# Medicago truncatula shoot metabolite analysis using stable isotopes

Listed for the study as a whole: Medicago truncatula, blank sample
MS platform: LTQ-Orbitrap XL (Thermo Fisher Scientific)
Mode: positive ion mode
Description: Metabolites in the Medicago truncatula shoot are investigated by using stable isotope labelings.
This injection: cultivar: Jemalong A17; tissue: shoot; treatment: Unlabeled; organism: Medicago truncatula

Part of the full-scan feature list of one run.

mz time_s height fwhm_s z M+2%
471.091 1149 3.2e5 10 1 -
613.172 1149 3.0e5 6 2 -
774.236 1149 2.8e5 6 2 -
829.236 1149 2.3e5 6 2 -
108.284 1149 2.1e5 8 - -
450.162 1149 1.8e5 6 - -
990.300 1149 1.7e5 6 2 -
307.103 1149 1.3e5 10 - -
799.227 1149 1.2e5 10 - -
1204.417 1149 1.2e5 6 - -
898.293 1149 1.0e5 6 - -
309.191 1149 9.9e4 8 - -
808.174 1149 9.6e4 8 - -
231.050 1151 3.8e5 10 1 -
342.108 1151 2.9e5 8 2 -
503.172 1151 2.9e5 6 2 -
497.115 1151 2.8e5 6 1 -
479.104 1151 2.3e5 6 - -
571.188 1151 2.2e5 6 1 -
719.235 1151 1.7e5 6 - -
433.109 1151 1.7e5 8 - -
645.262 1151 1.7e5 6 - -
553.177 1151 1.6e5 6 - -
305.124 1151 1.5e5 10 - -
361.090 1151 1.5e5 10 - -
433.164 1151 1.4e5 8 - -
690.320 1151 1.3e5 6 - -
1005.336 1151 1.2e5 6 1 -
433.185 1151 1.1e5 6 - -
384.187 1151 1.1e5 8 - -
105.018 1151 1.0e5 10 - -
323.134 1151 1.0e5 10 - -
800.320 1151 9.6e4 6 - -
460.240 1152 5.5e5 8 1 -
201.558 1152 5.3e5 12 2 -
367.161 1152 5.0e5 8 1 -
546.209 1152 4.6e5 8 1 -
173.526 1152 2.7e5 12 - -
683.208 1152 2.7e5 8 1 -
314.076 1152 2.4e5 8 2 -
888.373 1152 2.4e5 6 1 -
407.087 1152 2.0e5 12 1 -
281.160 1152 1.6e5 8 - -
361.081 1152 1.5e5 13 - -
389.143 1152 1.1e5 8 - -
456.245 1154 5.1e5 9 1 -
484.276 1154 2.8e5 9 - -
778.372 1154 2.2e5 7 - -
295.103 1154 1.5e5 9 - -
326.218 1154 1.2e5 8 - -
307.176 1154 1.1e5 7 - -
349.090 1154 1.0e5 7 - -
367.151 1156 5.7e5 9 1 -
461.200 1156 5.1e5 9 1 -
239.086 1156 2.2e5 9 - -
312.166 1156 1.9e5 7 - -
335.124 1156 1.2e5 9 - -
278.124 1156 1.0e5 9 - -
1079.101 1159 3.7e5 10 3 -
925.230 1159 2.3e5 6 1 -
1078.934 1159 1.8e5 10 3 -
925.516 1159 1.5e5 10 - -
925.659 1159 1.2e5 10 - -
925.802 1159 1.2e5 8 - -
925.087 1159 1.1e5 10 1 -
238.069 1159 1.0e5 10 - -
406.208 1161 4.4e5 8 1 -
412.218 1161 2.7e5 8 1 -
925.373 1161 1.7e5 10 - -
370.171 1161 1.7e5 12 - -
209.118 1161 1.6e5 8 - -
419.156 1161 1.1e5 8 - -
420.187 1163 2.1e5 8 - -
424.255 1163 1.7e5 10 - -
425.202 1163 1.6e5 10 1 13
138.055 1163 1.3e5 14 - -
422.139 1163 1.1e5 8 - -
386.239 1163 1.0e5 8 - -
218.103 1165 4.6e5 10 1 -
265.155 1165 4.3e5 8 - -
454.219 1165 4.0e5 10 1 -
167.013 1165 3.8e5 153 - -
453.234 1165 1.6e5 8 - -
465.188 1165 1.5e5 10 1 -
382.208 1165 1.2e5 8 - -
413.756 1167 3.6e5 8 2 -
102.034 1167 2.9e5 155 - -
125.986 1167 2.6e5 153 - -
361.140 1167 2.3e5 8 - -
130.159 1167 1.6e5 12 - -
396.177 1167 1.3e5 8 - -
223.156 1167 1.0e5 8 - -
404.156 1169 2.1e5 8 - -
316.212 1169 1.8e5 10 - -
409.111 1169 1.4e5 8 - -
404.732 1169 1.3e5 6 2 -
404.983 1169 1.2e5 8 - -
428.177 1169 1.2e5 8 - -
381.176 1171 3.0e5 9 - -
339.119 1171 1.3e5 13 - -
363.166 1171 1.3e5 11 - -
356.192 1171 1.3e5 9 - -
534.209 1171 9.6e4 11 1 -
466.165 1174 5.4e5 11 1 -
373.184 1174 2.3e5 9 - -
184.003 1174 1.2e5 61 - -
396.260 1174 1.1e5 9 - -
183.102 1174 1.1e5 11 - -
452.213 1176 4.7e5 9 1 -
151.112 1176 4.7e5 9 1 -
530.214 1176 3.5e5 9 1 -
457.169 1176 3.0e5 9 1 -
417.176 1176 2.4e5 9 1 -
237.071 1176 1.8e5 9 - -
335.134 1176 1.3e5 17 - -
245.186 1178 5.4e5 9 1 -
406.208 1178 4.9e5 11 1 -
538.287 1178 2.4e5 9 1 -
209.118 1178 2.0e5 11 - -
411.163 1178 1.6e5 11 - -
132.004 1178 1.3e5 153 - -
242.102 1178 1.3e5 11 - -
261.087 1178 1.0e5 9 - -
133.061 1180 3.7e5 448 - -
209.154 1180 3.2e5 9 1 -
261.145 1180 2.8e5 9 1 -
515.211 1180 2.8e5 9 - -
459.206 1180 2.6e5 9 2 -
472.203 1180 1.9e5 11 - -
205.082 1180 1.3e5 9 - -
266.091 1180 1.2e5 9 - -
257.081 1183 3.6e5 9 - -
351.156 1183 2.2e5 9 - -
400.218 1183 1.9e5 11 1 -
412.218 1183 1.6e5 11 - -
459.127 1183 1.4e5 9 - -
137.024 1183 1.0e5 9 - -
333.166 1185 3.5e5 8 - -
697.273 1187 6.3e5 8 1 8
340.161 1187 3.2e5 13 - -
385.045 1187 1.1e5 10 - -
406.244 1189 6.6e5 10 1 -
392.156 1189 2.5e5 10 - -
411.200 1189 2.4e5 10 1 -
175.148 1189 2.3e5 10 - -
371.207 1189 1.7e5 10 1 -
311.077 1189 1.0e5 10 - -
519.245 1191 4.6e5 8 1 -
379.101 1191 4.4e5 8 1 -
401.142 1191 2.5e5 8 1 -
424.218 1191 1.6e5 8 - -
373.184 1191 1.5e5 11 - -
113.096 1191 1.5e5 8 - -
198.036 1191 1.4e5 8 - -
402.177 1191 1.3e5 11 - -
442.198 1191 1.0e5 8 - -
307.176 1193 5.3e5 16 1 -
398.109 1193 2.6e5 9 1 -
388.255 1193 1.7e5 9 - -
420.223 1193 1.4e5 11 1 -
416.286 1193 1.2e5 9 - -
466.193 1193 1.1e5 13 - -
423.180 1195 4.4e5 9 1 10
445.162 1195 1.5e5 9 - -
293.117 1195 1.5e5 9 - -
602.247 1195 1.5e5 9 - -
468.238 1195 1.3e5 9 - -
349.150 1195 9.9e4 9 - -
420.181 1197 1.2e5 30 1 -
361.140 1197 1.1e5 8 - -
428.213 1197 1.1e5 8 - -
319.150 1199 6.7e5 8 1 6
191.052 1199 3.2e5 8 2 -
127.112 1199 2.7e5 10 - -
200.058 1199 2.4e5 8 - -
329.157 1199 2.3e5 10 - -
386.076 1199 1.8e5 10 - -
347.182 1199 1.7e5 8 - -
140.071 1199 1.5e5 10 - -
163.060 1199 1.5e5 8 - -
109.101 1199 1.5e5 10 - -
352.233 1199 1.2e5 10 - -
324.202 1199 1.1e5 10 - -
145.122 1199 9.6e4 10 - -
338.145 1202 3.3e5 10 1 -
389.181 1202 3.3e5 10 1 -
434.239 1202 3.2e5 10 1 -
214.068 1202 2.6e5 10 - -
343.100 1202 1.0e5 10 - -
381.176 1203 4.7e5 8 1 -
430.229 1203 3.4e5 8 - -
506.193 1203 2.9e5 8 1 -
186.957 1203 2.7e5 20 - -
441.234 1203 1.9e5 12 1 -
458.260 1203 1.7e5 8 - -
308.153 1203 1.6e5 10 - -
158.962 1203 1.3e5 61 - -
398.203 1203 1.3e5 10 - -
363.165 1203 1.2e5 8 - -
403.158 1203 1.1e5 8 - -
